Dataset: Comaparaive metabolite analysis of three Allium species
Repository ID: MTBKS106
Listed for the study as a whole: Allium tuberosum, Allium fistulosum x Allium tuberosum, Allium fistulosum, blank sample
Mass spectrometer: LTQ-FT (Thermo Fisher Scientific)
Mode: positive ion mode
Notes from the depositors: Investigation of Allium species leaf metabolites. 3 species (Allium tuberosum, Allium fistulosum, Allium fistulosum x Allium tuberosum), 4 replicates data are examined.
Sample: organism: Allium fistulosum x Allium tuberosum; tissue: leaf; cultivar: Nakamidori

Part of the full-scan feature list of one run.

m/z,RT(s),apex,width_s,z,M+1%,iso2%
797.602,3261,4.1e4,25,-,-,-
945.207,3261,3.5e4,65,1,87,-
852.254,3261,3.2e4,75,-,-,-
1126.696,3261,2.8e4,75,-,-,-
873.184,3261,2.6e4,54,1,45,-
801.554,3261,2.3e4,20,-,-,-
811.405,3261,2.0e4,29,-,-,-
1146.337,3261,1.9e4,35,1,72,-
779.571,3261,1.8e4,23,-,-,-
1093.210,3261,1.6e4,28,-,-,-
924.277,3262,4.5e4,108,-,-,-
308.001,3262,3.9e4,8,-,-,-
381.036,3262,3.8e4,9,-,-,-
939.293,3262,2.9e4,75,-,-,-
1096.244,3262,2.1e4,61,1,76,-
723.382,3262,1.9e4,36,-,-,-
611.171,3264,6.5e4,110,-,-,-
1139.624,3264,3.9e4,77,-,-,-
583.407,3267,1.6e4,22,-,-,-
827.496,3268,2.4e4,11,-,-,-
940.290,3268,2.3e4,53,-,-,-
613.168,3268,2.3e4,103,-,-,-
1000.295,3268,2.1e4,72,-,-,-
1014.311,3270,2.0e4,79,1,42,-
599.421,3272,1.2e5,10,-,-,-
791.252,3272,2.9e4,79,-,-,-
565.406,3273,3.3e4,17,1,45,-
926.274,3273,3.2e4,79,-,-,-
1110.633,3273,2.8e4,14,2,84,-
642.201,3273,1.9e4,30,-,-,-
601.408,3273,1.9e4,25,-,-,-
742.199,3273,1.6e4,61,-,-,-
601.428,3275,6.4e4,19,1,49,-
600.435,3275,1.7e4,25,-,-,-
541.283,3275,1.6e4,17,-,-,-
1209.710,3276,3.1e4,16,1,96,-
382.030,3276,2.6e4,29,-,-,-
236.184,3278,1.2e5,8,-,-,-
379.040,3278,8.9e4,26,-,-,-
1072.316,3281,3.7e4,103,-,-,-
631.193,3281,2.9e4,67,-,-,-
629.185,3281,1.7e4,20,-,-,-
822.578,3283,1.9e4,20,-,-,-
469.355,3284,7.1e4,122,1,31,-
778.234,3284,3.5e4,75,-,-,-
773.525,3286,4.4e4,16,1,51,-
378.028,3286,4.0e4,25,-,-,-
309.998,3286,3.8e4,16,-,-,-
808.563,3286,3.6e4,21,1,50,-
308.001,3286,3.4e4,10,-,-,-
813.517,3286,1.9e4,18,-,-,-
607.294,3288,1.1e5,20,1,54,-
1215.576,3288,3.5e4,17,1,69,-
607.282,3288,1.9e4,25,-,-,-
927.275,3288,1.7e4,78,-,-,-
611.276,3288,1.6e4,7,-,-,-
1170.264,3288,1.5e4,7,-,-,-
760.579,3289,2.4e4,30,-,-,-
776.220,3289,1.6e4,54,-,-,-
779.233,3289,1.6e4,31,-,-,-
376.045,3291,4.5e4,8,-,-,-
757.562,3291,2.4e4,31,-,-,-
1113.342,3291,1.8e4,28,-,-,-
1253.542,3291,1.8e4,20,-,-,-
701.401,3291,1.7e4,69,-,-,-
628.186,3293,4.3e4,57,-,-,-
758.557,3293,2.7e4,26,-,-,-
642.201,3293,2.2e4,15,1,34,-
702.202,3293,2.0e4,53,-,-,-
630.183,3293,1.8e4,36,-,-,-
1141.667,3294,6.3e4,77,1,40,-
777.237,3294,4.5e4,76,-,-,-
1366.854,3294,2.1e4,15,-,-,-
851.258,3296,4.5e4,78,-,-,-
644.209,3296,3.3e4,75,-,-,-
593.160,3296,3.1e4,75,-,-,-
280.249,3296,1.9e4,13,-,-,-
630.194,3298,9.4e4,101,-,-,-
783.578,3298,2.1e4,20,-,-,-
376.028,3303,4.8e4,8,1,21,-
609.240,3305,5.8e4,11,-,-,-
811.376,3305,4.6e4,25,-,-,-
415.448,3305,3.2e4,4,-,-,-
811.879,3305,2.1e4,7,-,-,-
540.940,3306,9.4e4,14,-,-,-
378.029,3306,5.8e4,6,-,-,-
843.457,3306,3.9e4,14,-,-,-
1081.558,3306,1.9e4,18,-,-,-
548.272,3306,1.9e4,24,-,-,-
812.922,3306,1.8e4,10,-,-,-
1115.021,3308,1.9e4,13,-,-,-
1081.224,3309,4.1e4,16,-,-,-
609.313,3309,3.6e4,71,-,-,-
553.254,3309,1.7e4,26,-,-,-
1080.223,3310,3.4e4,31,-,-,-
1253.539,3310,2.0e4,26,-,-,-
844.461,3310,1.8e4,7,-,-,-
309.989,3310,1.7e4,6,-,-,-
820.406,3312,2.4e4,21,-,-,-
540.956,3312,1.7e4,16,-,-,-
235.183,3315,4.9e4,6,-,-,-
812.421,3316,5.4e4,25,-,-,-
482.982,3316,4.9e4,20,-,-,-
553.932,3316,3.2e4,11,-,-,-
311.992,3316,2.4e4,10,-,-,-
311.998,3316,2.2e4,7,-,-,-
553.589,3316,2.2e4,7,-,-,-
1114.520,3316,1.6e4,30,-,-,-
478.988,3317,9.6e4,20,1,17,108
821.986,3317,2.4e4,33,-,-,-
307.995,3320,2.6e4,23,1,34,-
814.946,3320,2.1e4,10,-,-,-
1185.654,3320,1.6e4,27,-,-,-
818.938,3320,1.6e4,26,-,-,-
820.982,3322,9.2e4,33,-,-,-
819.989,3322,7.1e4,37,-,-,-
265.954,3322,4.7e4,11,-,-,-
312.998,3322,3.0e4,18,-,-,-
830.394,3322,2.8e4,13,-,-,-
815.008,3322,1.8e4,10,-,-,-
609.228,3322,1.6e4,36,-,-,-
905.922,3322,1.6e4,27,-,-,-
816.956,3324,2.9e4,23,-,-,-
236.184,3326,5.9e4,9,-,-,-
818.969,3326,2.7e4,41,-,-,-
817.976,3326,2.2e4,29,-,-,-
822.979,3326,1.7e4,26,-,-,-
267.952,3329,5.2e4,9,-,-,-
610.295,3330,5.9e4,10,-,-,-
819.004,3332,2.0e4,37,-,-,-
265.954,3333,1.0e5,21,-,-,-
267.951,3333,8.8e4,14,-,-,-
308.005,3333,8.7e4,6,-,-,-
307.997,3333,6.8e4,13,-,-,-
811.390,3333,6.5e4,14,-,-,-
313.992,3333,4.8e4,30,-,-,-
415.450,3333,3.6e4,11,-,-,-
534.938,3333,2.8e4,31,-,-,-
626.346,3333,2.6e4,24,-,-,-
308.008,3333,2.4e4,13,-,-,-
553.254,3333,2.3e4,10,3,90,-
820.157,3333,2.3e4,13,-,-,-
810.482,3333,2.1e4,36,2,89,-
811.942,3333,2.1e4,74,-,-,-
830.895,3333,1.6e4,11,-,-,-
380.032,3343,3.2e4,14,-,-,-
1253.537,3343,1.6e4,42,-,-,-
265.955,3346,6.7e4,11,-,-,-
267.951,3346,5.8e4,13,-,-,-
310.002,3353,4.4e4,6,1,17,-
534.938,3356,2.2e4,11,3,90,-
313.992,3359,3.6e4,14,-,-,-
415.199,3359,2.1e4,29,-,-,-
571.329,3359,1.6e4,10,-,-,-
307.997,3360,4.3e4,17,1,21,-
311.992,3360,2.8e4,14,-,-,-
269.948,3360,1.9e4,40,-,-,-
553.931,3365,2.1e4,14,-,-,-
236.185,3366,4.4e4,9,-,-,-
376.038,3375,8.4e4,17,-,-,-
265.954,3379,9.4e4,7,-,-,-
236.184,3379,5.2e4,7,-,-,-
553.931,3379,2.8e4,32,-,-,-
311.998,3379,2.5e4,13,-,-,-
540.606,3379,2.0e4,6,-,-,-
415.198,3379,1.8e4,9,-,-,-
829.374,3379,1.8e4,42,-,-,-
626.347,3379,1.6e4,19,-,-,-
553.254,3379,1.5e4,13,-,-,-
236.184,3385,5.0e4,9,-,-,-
818.968,3385,1.6e4,27,-,-,-
376.039,3386,8.3e4,14,-,-,-
309.004,3386,7.6e4,12,-,-,-
820.157,3386,1.6e4,13,-,-,-
265.955,3388,6.6e4,13,-,-,-
415.450,3390,2.1e4,13,-,-,-
812.977,3390,1.7e4,23,-,-,-
609.313,3392,2.9e4,36,-,-,-
380.034,3395,2.5e4,20,-,-,-
311.003,3396,8.9e4,9,-,-,-
236.184,3396,5.2e4,9,-,-,-
235.179,3396,4.2e4,6,-,-,-
311.998,3396,1.9e4,7,-,-,-
